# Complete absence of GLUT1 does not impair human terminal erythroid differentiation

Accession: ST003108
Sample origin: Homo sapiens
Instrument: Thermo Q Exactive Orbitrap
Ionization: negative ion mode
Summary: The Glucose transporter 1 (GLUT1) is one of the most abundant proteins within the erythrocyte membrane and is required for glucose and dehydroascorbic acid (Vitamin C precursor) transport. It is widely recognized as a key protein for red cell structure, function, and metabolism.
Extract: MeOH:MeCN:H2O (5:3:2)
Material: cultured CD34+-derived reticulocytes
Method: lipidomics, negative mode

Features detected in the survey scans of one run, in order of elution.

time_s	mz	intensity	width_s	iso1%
107	219.1750	2.7e4	3	-
107	201.1490	1.2e4	15	-
107	253.1557	1.0e4	4	-
107	669.4014	1.3e5	2	38
107	445.1998	7.2e4	2	-
107	805.4754	5.5e4	2	-
107	583.3281	5.4e4	2	-
107	448.1742	2.6e4	2	-
107	160.0969	8.6e3	3	-
107	141.0180	8.1e3	4	-
107	365.2334	2.3e4	2	-
107	283.1553	1.9e4	3	-
107	295.1552	1.6e4	3	-
107	273.2346	1.2e4	4	-
107	235.1702	1.1e4	3	-
108	315.2541	7.9e4	3	19
108	313.2387	7.5e4	3	24
108	309.1532	5.5e4	7	-
108	407.2440	3.7e4	2	-
108	423.2390	2.4e4	2	-
108	307.1588	6.0e4	2	-
108	399.2754	1.8e4	6	-
108	611.3042	1.7e4	2	-
108	192.1023	1.0e4	7	-
108	145.0495	8.9e3	3	-
109	535.3068	1.7e5	2	34
109	569.3488	6.7e4	2	35
109	348.2757	2.0e4	7	-
109	196.0972	1.4e4	18	-
109	205.0976	1.2e4	16	-
109	241.1192	8.8e3	6	-
109	243.1964	4.3e4	4	-
109	465.2859	4.0e4	2	-
109	470.3236	2.0e4	3	-
109	407.3282	1.9e4	2	-
109	175.9615	1.3e4	19	-
109	229.1085	1.1e4	17	-
109	143.0814	9.8e3	6	-
109	815.1792	9.5e3	4	-
109	489.2497	7.2e4	6	27
109	467.3494	5.8e4	3	24
109	775.3702	2.5e4	2	-
109	199.1082	1.2e4	14	-
109	408.3120	1.1e4	3	-
109	242.1395	1.1e4	9	-
109	177.0912	1.0e4	7	-
110	483.2755	1.3e5	3	27
110	541.3384	1.0e5	2	27
110	347.1508	2.6e4	2	-
110	237.9731	1.4e4	6	-
110	223.0193	1.1e4	7	-
110	227.1399	1.1e4	4	-
110	437.2546	1.6e5	2	27
110	350.1256	5.1e4	3	-
110	299.0266	2.6e4	4	-
110	251.1651	1.8e4	5	-
110	567.2610	1.5e4	3	-
110	525.6654	1.4e4	3	-
110	210.1130	1.3e4	32	-
111	497.3121	8.7e4	2	-
111	355.2492	1.4e4	8	-
111	177.8592	1.3e4	22	-
111	1157.1687	1.2e4	6	-
112	377.2335	8.8e4	3	-
112	350.2103	7.9e4	12	-
112	1345.7222	2.7e4	3	-
112	1346.0579	1.9e4	2	-
112	146.0713	1.1e4	16	-
112	180.0771	1.1e4	5	-
112	339.2542	9.0e3	4	-
112	205.1089	8.9e3	5	-
112	497.2910	4.1e4	2	-
112	516.2732	2.5e4	4	-
112	283.1915	1.8e4	28	-
112	922.5665	1.1e4	3	-
112	237.9782	1.1e4	3	-
112	201.0151	8.0e3	4	-
112	379.1562	3.4e4	3	-
112	382.1307	2.8e4	3	-
112	168.0017	2.6e4	53	-
112	183.0110	2.0e4	2	-
112	495.2155	2.0e4	5	-
112	428.8736	1.7e4	4	-
112	179.7462	1.7e4	2	-
112	382.3076	1.4e4	3	-
112	241.1556	1.2e4	4	-
112	255.2188	9.5e3	3	-
113	430.8706	1.5e4	3	-
113	195.0769	1.0e4	3	-
113	148.9691	9.1e3	9	-
113	198.0879	9.0e3	5	-
113	321.1743	5.6e4	3	27
113	585.2864	1.7e4	3	-
113	1158.1700	1.4e4	20	-
113	409.2597	1.3e4	3	-
113	237.1242	9.9e3	6	-
114	267.1966	3.4e4	20	-
114	445.2595	2.1e4	3	-
114	261.1862	1.9e4	2	-
114	893.1559	1.7e4	6	-
114	245.1504	1.1e4	10	-
114	218.9987	1.1e4	6	-
114	501.1345	2.5e4	3	-
114	250.1197	1.3e4	5	-
114	237.1130	9.4e3	3	-
114	291.1967	7.2e4	2	-
114	293.2125	4.2e4	4	-
114	235.1701	3.0e4	2	-
114	467.3015	3.0e4	3	-
114	473.2011	2.5e4	2	-
114	267.1716	1.3e4	12	-
114	151.0390	1.1e4	5	-
114	244.1553	1.1e4	6	-
114	214.1525	9.7e3	5	-
114	251.1289	9.4e3	4	-
114	209.1179	8.7e3	4	-
115	579.2970	2.1e4	2	-
115	383.2805	1.2e4	5	-
115	551.3226	3.2e4	2	-
115	365.2333	2.8e4	2	-
115	481.3653	2.4e4	2	-
115	835.4281	1.8e4	2	-
115	305.1763	1.8e4	2	-
115	237.9741	1.4e4	3	-
115	1159.1685	1.2e4	15	-
115	1175.1799	1.0e4	4	-
115	895.1552	1.0e4	7	-
115	231.9434	9.7e3	4	-
115	223.0819	9.4e3	5	-
116	299.0439	4.3e4	3	-
116	305.2119	1.7e4	2	-
116	182.0927	1.2e4	18	-
116	314.0778	1.0e5	3	-
116	315.0751	7.2e4	2	-
116	298.0463	5.9e4	2	-
116	367.2128	4.0e4	2	-
116	143.0815	8.6e3	4	-
117	437.2907	2.2e4	3	-
117	413.2909	1.1e4	5	-
117	267.1352	9.2e3	4	-
117	196.1086	9.1e3	3	-
117	323.1687	5.4e4	7	22
117	687.4114	3.2e4	2	-
117	516.2731	1.9e4	3	-
117	156.1019	1.8e4	45	-
117	754.4518	1.7e4	3	-
117	158.0893	9.7e3	4	-
117	184.1335	9.1e3	5	-
118	408.3121	1.7e4	2	-
118	1117.2117	1.3e4	17	-
118	160.8917	1.2e4	2	-
118	211.0973	1.2e4	5	-
118	223.0193	9.0e3	6	-
118	451.2703	1.0e5	2	30
118	543.2968	6.0e4	2	-
118	327.2543	5.0e4	5	-
118	556.2429	2.0e4	3	-
118	557.7429	2.0e4	3	-
118	281.2123	1.6e4	22	-
118	1157.1681	1.3e4	4	-
118	175.0868	9.0e3	2	-
119	291.1603	1.7e5	3	-
119	539.3385	1.2e5	3	38
119	497.2912	1.1e5	2	36
119	913.4260	5.9e4	3	44
119	529.7298	4.3e4	3	-
119	502.1671	2.0e4	4	-
119	202.1078	1.2e4	18	-
119	227.1398	1.2e4	5	-
119	492.2197	1.6e5	3	55
119	247.1702	1.3e5	3	15
119	279.1637	1.3e5	3	15
119	519.2963	1.0e5	4	33
119	257.2122	5.3e4	6	-
119	197.1540	5.0e4	20	-
119	520.2327	4.9e4	4	52
119	675.4117	3.1e4	3	-
119	985.4457	2.6e4	3	-
119	485.7134	2.3e4	2	-
119	519.2246	2.1e4	3	-
119	569.3448	2.1e4	3	-
119	143.9902	2.0e4	49	-
119	245.9030	1.2e4	18	-
119	200.1286	1.2e4	19	-
120	506.3486	1.7e5	3	30
120	211.1698	4.3e4	14	-
120	498.2194	3.3e4	3	-
120	448.1741	3.0e4	2	-
120	321.2197	2.2e4	2	-
120	526.2322	2.2e4	3	-
120	359.0147	1.2e4	3	-
120	537.3223	1.9e5	2	30
120	413.2098	9.9e4	2	-
120	701.3335	8.9e4	3	39
120	319.2279	5.8e4	7	-
120	477.2138	5.6e4	4	58
120	493.3326	4.7e4	2	-
120	501.6653	3.5e4	4	-
120	432.1791	3.4e4	2	-
120	491.2116	2.3e4	3	-
120	941.4563	2.2e4	2	-
120	557.3492	1.8e4	2	-
120	195.8546	1.7e4	32	-
120	238.9125	1.7e4	34	-
120	242.0053	1.5e4	35	-
121	396.1460	9.7e4	3	-
121	393.1719	9.3e4	3	21
121	393.2647	9.2e4	2	23
121	162.0607	5.9e4	3	-
121	183.0111	4.9e4	2	-
121	505.2277	3.6e4	5	48
121	669.3643	3.5e4	2	-
121	228.9789	3.3e4	57	-
121	488.1286	2.3e4	2	-
121	543.2158	2.1e4	3	-
121	152.9103	1.4e4	15	-
121	257.1395	1.3e4	25	-
121	174.8601	1.3e4	2	-
121	168.8353	1.3e4	21	-
121	593.3330	6.6e4	2	38
121	656.3291	5.3e4	2	36
121	180.9227	4.3e4	61	-
121	211.9461	2.5e4	29	-
121	301.1811	2.2e4	2	-
121	201.9054	1.8e4	19	-
121	409.1457	1.7e4	2	-
121	223.1699	1.7e4	2	-
121	548.2629	1.4e4	3	-
121	197.0814	1.4e4	18	-
121	159.0653	1.2e4	20	-
121	495.3807	1.8e5	2	34
121	441.2527	1.4e5	2	20
121	605.3334	1.2e5	2	40
121	485.2790	8.2e4	2	28
121	498.3551	6.7e4	2	40
121	435.3592	5.3e4	2	-
121	529.3050	4.4e4	3	-
121	555.2968	3.9e4	2	-
121	182.9206	2.9e4	38	-
121	246.8949	2.0e4	21	-
121	445.2957	1.9e4	2	-
121	437.2083	1.4e4	19	-
122	507.3116	8.8e4	3	39
122	325.0785	6.8e4	3	28
122	939.4407	3.2e4	3	63
122	549.3226	2.6e4	2	-
122	573.3304	2.2e4	2	-
122	249.8918	1.8e4	27	-
122	551.3019	5.5e4	2	-
122	364.2261	4.2e4	8	-
122	512.2353	3.7e4	3	53
122	509.3274	2.5e4	2	-
122	150.0008	1.6e4	44	-
122	458.2281	1.5e4	3	-
123	544.3046	5.7e4	4	35
123	897.4310	2.9e4	2	-
123	579.3329	2.9e4	2	-
123	373.0453	2.1e4	9	-
123	953.4565	2.0e4	2	-
123	230.9770	1.5e4	26	-
123	199.8499	1.1e4	4	-
123	392.1480	4.5e4	2	-
123	527.3381	4.4e4	2	-
123	408.1426	3.7e4	2	-
123	706.4093	2.6e4	2	-
123	225.9262	2.1e4	43	-
123	521.3123	1.9e4	3	-
123	591.3179	1.7e4	2	-
123	690.1792	9.7e3	2	-
124	619.2893	1.9e5	3	27
124	533.2914	1.1e5	2	37
124	445.3109	7.7e4	2	-
124	429.3013	4.2e4	2	-
124	705.4227	2.7e4	2	-
124	407.2653	2.7e4	3	-
124	493.2963	2.5e4	2	-
124	513.2860	3.1e4	2	-
124	595.2896	3.0e4	2	-
124	628.3342	2.9e4	2	-
124	565.3385	2.8e4	2	-
124	299.2229	2.6e4	15	-
125	306.0766	1.4e5	3	12
125	421.2267	1.2e5	3	24
125	531.2730	1.2e5	4	32
125	508.2764	6.7e4	5	-
125	352.1161	6.0e4	3	-
125	929.5797	5.8e4	2	59
125	374.3276	4.6e4	3	-
125	368.1115	3.9e4	3	-
125	703.4071	2.5e4	2	-
125	495.3674	2.5e4	2	-
125	669.4017	2.3e4	2	-
125	548.2635	2.1e4	2	-
125	223.0819	1.0e4	4	-
125	657.4014	1.1e5	3	37
125	475.2620	3.7e4	2	-
125	925.4630	3.2e4	3	48
125	321.2436	3.0e4	12	-
125	235.1701	2.5e4	7	-
125	632.1727	2.0e4	21	-
125	893.1559	1.2e4	4	-
125	585.3436	1.7e5	3	45
125	295.1551	1.1e5	2	-
125	540.3413	7.8e4	3	-
125	761.3911	7.3e4	3	48
125	611.0370	7.3e4	2	-
125	281.1736	7.2e4	2	-
125	323.1899	4.4e4	3	-
125	337.1846	4.0e4	7	-
125	611.3956	3.3e4	4	-
125	923.4468	2.8e4	3	-
125	601.3392	2.6e4	3	-
126	329.1610	1.2e5	2	-
126	220.1464	8.7e4	2	-
126	674.1838	6.3e4	25	48
126	555.2730	4.6e4	4	-
126	273.1349	4.1e4	3	-
126	219.1386	3.7e4	2	-
126	769.3787	3.2e4	2	-
126	389.1820	2.3e4	2	-
126	618.3284	1.8e4	3	-
126	264.1683	1.7e4	2	-
126	213.1128	1.4e4	34	-
126	248.1734	1.2e4	2	-
126	555.3330	1.3e5	4	35
126	567.2967	9.9e4	3	38
126	690.2147	6.2e4	20	-
126	498.2628	5.9e4	4	27
126	940.5750	5.7e4	3	42
126	526.3148	5.6e4	2	-
126	589.3386	5.4e4	4	-
126	570.3220	4.0e4	4	-
126	540.2946	3.3e4	2	-
126	541.3176	2.3e4	4	-
126	197.8515	2.2e4	37	-
126	206.0935	1.8e4	8	-
127	694.3583	9.2e4	3	42
127	549.3227	4.5e4	2	-
127	546.2840	2.6e4	3	-
127	170.8323	2.0e4	34	-
127	265.1810	1.4e4	3	-
127	166.0395	1.1e4	2	-
127	561.2507	6.0e4	2	-
127	655.3855	5.5e4	4	49
127	312.0855	5.0e4	4	-
127	341.2696	4.2e4	4	-
127	173.8815	3.6e4	32	-
127	367.2159	3.5e4	2	-
127	457.2360	2.3e4	2	-
127	343.1699	2.2e4	2	-
127	168.0656	1.7e4	49	-
127	154.0499	1.7e4	50	-
127	214.1444	1.6e4	41	-
127	199.9012	1.5e4	2	-
127	270.1461	1.5e4	36	-
128	247.8923	6.9e4	24	-
128	235.9782	5.8e4	3	-
128	718.3815	5.0e4	2	-
128	622.3362	3.6e4	2	-
128	525.3228	3.6e4	2	-
128	904.5559	2.7e4	6	-
128	197.9059	2.6e4	33	-
128	383.2803	1.7e4	6	-
128	1158.1690	1.6e4	3	-
128	151.0389	1.3e4	5	-
128	237.9501	1.2e4	21	-
129	217.8777	1.9e5	33	-
129	209.9485	1.4e5	40	12
129	410.1619	1.1e5	3	-
129	407.1874	9.8e4	3	24
129	283.2280	9.2e4	10	18
129	147.7890	7.1e4	3	-
129	370.1773	7.1e4	2	-
129	339.1394	6.8e4	3	-
129	216.8799	5.0e4	32	-
129	183.0111	3.9e4	3	-
129	521.3120	3.7e4	3	-
129	146.8623	3.5e4	39	-
129	218.8759	2.8e4	40	-
129	425.1098	2.3e4	2	-
129	570.2841	2.1e4	3	-
129	270.2520	2.0e4	36	-
129	380.2577	1.8e4	15	-
129	152.9103	1.7e4	7	-
129	234.1247	1.6e4	5	-
129	224.0316	1.5e4	5	-
129	284.1617	1.5e4	5	-
129	299.0439	1.5e4	4	-
129	216.8533	1.5e4	18	-
129	906.5695	1.5e4	3	-
129	219.8748	5.7e4	29	-
129	333.2438	3.6e4	3	-
129	679.2870	3.5e4	2	-
129	685.3959	3.4e4	2	-
129	652.3338	3.2e4	4	-
129	416.3746	2.7e4	3	-
129	691.2179	2.6e4	21	-
129	771.4327	1.9e4	2	-
129	215.1648	1.4e4	8	-
129	678.3496	1.4e5	2	44
